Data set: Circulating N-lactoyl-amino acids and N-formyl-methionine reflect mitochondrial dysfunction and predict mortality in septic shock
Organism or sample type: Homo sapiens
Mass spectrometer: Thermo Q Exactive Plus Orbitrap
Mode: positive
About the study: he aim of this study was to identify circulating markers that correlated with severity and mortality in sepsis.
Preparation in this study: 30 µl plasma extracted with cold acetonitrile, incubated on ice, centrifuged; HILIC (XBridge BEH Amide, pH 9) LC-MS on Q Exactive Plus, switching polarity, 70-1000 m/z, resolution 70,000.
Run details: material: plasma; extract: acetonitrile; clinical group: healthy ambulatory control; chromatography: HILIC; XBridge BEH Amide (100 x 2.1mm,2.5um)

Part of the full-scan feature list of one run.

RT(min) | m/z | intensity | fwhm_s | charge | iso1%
4.05 | 395.195 | 9.2e4 | 9 | - | -
4.05 | 491.106 | 6.1e4 | 5 | - | -
4.05 | 159.970 | 6.0e4 | 13 | - | -
4.05 | 536.250 | 4.7e4 | 5 | - | -
4.05 | 382.272 | 4.0e4 | 5 | - | -
4.05 | 402.238 | 3.9e4 | 5 | - | -
4.05 | 88.112 | 3.8e4 | 9 | - | -
4.07 | 130.065 | 8.7e5 | 7 | 1 | 10
4.07 | 475.133 | 5.2e5 | 7 | 1 | 19
4.07 | 679.222 | 3.6e5 | 8 | 1 | 32
4.07 | 115.054 | 2.7e5 | 7 | - | -
4.07 | 142.065 | 1.7e5 | 6 | - | -
4.07 | 219.076 | 1.6e5 | 7 | - | -
4.07 | 218.093 | 1.6e5 | 19 | - | -
4.07 | 158.084 | 1.4e5 | 6 | - | -
4.07 | 221.092 | 1.3e5 | 9 | - | -
4.07 | 203.081 | 1.2e5 | 9 | - | -
4.07 | 176.128 | 1.2e5 | 12 | - | -
4.07 | 360.131 | 1.1e5 | 7 | - | -
4.07 | 321.038 | 1.0e5 | 5 | - | -
4.07 | 462.197 | 8.5e4 | 10 | - | -
4.07 | 177.102 | 7.9e4 | 5 | - | -
4.09 | 206.095 | 9.1e5 | 6 | - | -
4.09 | 431.169 | 8.5e5 | 6 | 1 | 21
4.09 | 170.060 | 4.7e5 | 7 | - | -
4.09 | 701.204 | 3.9e5 | 7 | 1 | 39
4.09 | 160.076 | 3.2e5 | 8 | - | -
4.09 | 144.102 | 2.6e5 | 5 | - | -
4.09 | 338.150 | 2.5e5 | 6 | - | -
4.09 | 189.068 | 2.3e5 | 6 | - | -
4.09 | 453.151 | 1.8e5 | 7 | - | -
4.09 | 228.076 | 1.7e5 | 6 | - | -
4.09 | 74.024 | 1.5e5 | 8 | - | -
4.09 | 229.154 | 1.3e5 | 8 | - | -
4.09 | 206.118 | 1.3e5 | 7 | - | -
4.09 | 156.102 | 1.0e5 | 7 | - | -
4.09 | 244.050 | 9.6e4 | 8 | - | -
4.09 | 487.088 | 8.4e4 | 6 | - | -
4.09 | 467.152 | 7.3e4 | 7 | - | -
4.09 | 128.107 | 7.0e4 | 23 | - | -
4.09 | 82.053 | 6.6e4 | 11 | - | -
4.09 | 355.004 | 6.2e4 | 9 | - | -
4.09 | 381.259 | 6.1e4 | 18 | - | -
4.09 | 463.070 | 6.0e4 | 6 | - | -
4.09 | 183.102 | 5.8e4 | 7 | - | -
4.09 | 304.212 | 5.3e4 | 5 | - | -
4.09 | 140.068 | 5.1e4 | 13 | - | -
4.09 | 155.082 | 4.8e4 | 12 | - | -
4.09 | 782.567 | 4.6e4 | 7 | - | -
4.09 | 517.102 | 3.8e4 | 6 | - | -
4.11 | 207.112 | 2.9e5 | 7 | - | -
4.11 | 77.038 | 2.8e5 | 5 | - | -
4.11 | 102.046 | 1.5e5 | 7 | - | -
4.11 | 758.568 | 1.3e5 | 13 | - | -
4.11 | 121.065 | 1.1e5 | 7 | - | -
4.11 | 288.086 | 1.1e5 | 8 | - | -
4.11 | 99.067 | 1.0e5 | 52 | - | -
4.11 | 170.092 | 1.0e5 | 16 | - | -
4.11 | 317.161 | 1.0e5 | 9 | - | -
4.11 | 104.062 | 9.9e4 | 5 | - | -
4.11 | 417.165 | 9.7e4 | 8 | - | -
4.11 | 164.926 | 9.0e4 | 7 | - | -
4.11 | 162.113 | 8.5e4 | 8 | - | -
4.11 | 358.115 | 7.8e4 | 5 | - | -
4.11 | 239.063 | 7.7e4 | 12 | - | -
4.11 | 200.140 | 7.6e4 | 10 | - | -
4.11 | 92.037 | 7.3e4 | 20 | - | -
4.11 | 353.170 | 7.1e4 | 5 | - | -
4.11 | 303.170 | 6.4e4 | 8 | - | -
4.11 | 151.087 | 6.2e4 | 6 | - | -
4.11 | 138.066 | 5.8e4 | 15 | - | -
4.11 | 386.124 | 4.8e4 | 11 | - | -
4.11 | 132.044 | 4.7e4 | 8 | - | -
4.11 | 71.060 | 4.5e4 | 9 | - | -
4.11 | 127.087 | 4.1e4 | 36 | - | -
4.13 | 167.084 | 8.2e5 | 7 | - | -
4.13 | 91.054 | 8.2e5 | 7 | 1 | 8
4.13 | 94.065 | 7.3e5 | 3 | 1 | 6
4.13 | 190.086 | 5.6e5 | 7 | - | -
4.13 | 121.078 | 3.7e5 | 7 | - | -
4.13 | 192.105 | 3.7e5 | 6 | - | -
4.13 | 359.112 | 3.6e5 | 7 | - | -
4.13 | 158.118 | 2.9e5 | 10 | - | -
4.13 | 477.213 | 2.6e5 | 10 | 1 | 30
4.13 | 175.079 | 2.2e5 | 6 | - | -
4.13 | 282.027 | 2.1e5 | 8 | - | -
4.13 | 436.122 | 2.0e5 | 7 | - | -
4.13 | 148.076 | 1.4e5 | 7 | - | -
4.13 | 479.128 | 1.3e5 | 6 | - | -
4.13 | 119.073 | 1.2e5 | 6 | - | -
4.13 | 101.071 | 1.2e5 | 75 | - | -
4.13 | 375.085 | 1.1e5 | 8 | - | -
4.13 | 79.054 | 1.1e5 | 7 | - | -
4.13 | 105.070 | 9.5e4 | 7 | - | -
4.13 | 284.022 | 8.3e4 | 7 | - | -
4.13 | 786.599 | 7.9e4 | 14 | - | -
4.13 | 128.933 | 7.3e4 | 15 | - | -
4.13 | 463.085 | 6.8e4 | 7 | - | -
4.13 | 147.113 | 6.6e4 | 8 | - | -
4.13 | 279.159 | 6.6e4 | 16 | - | -
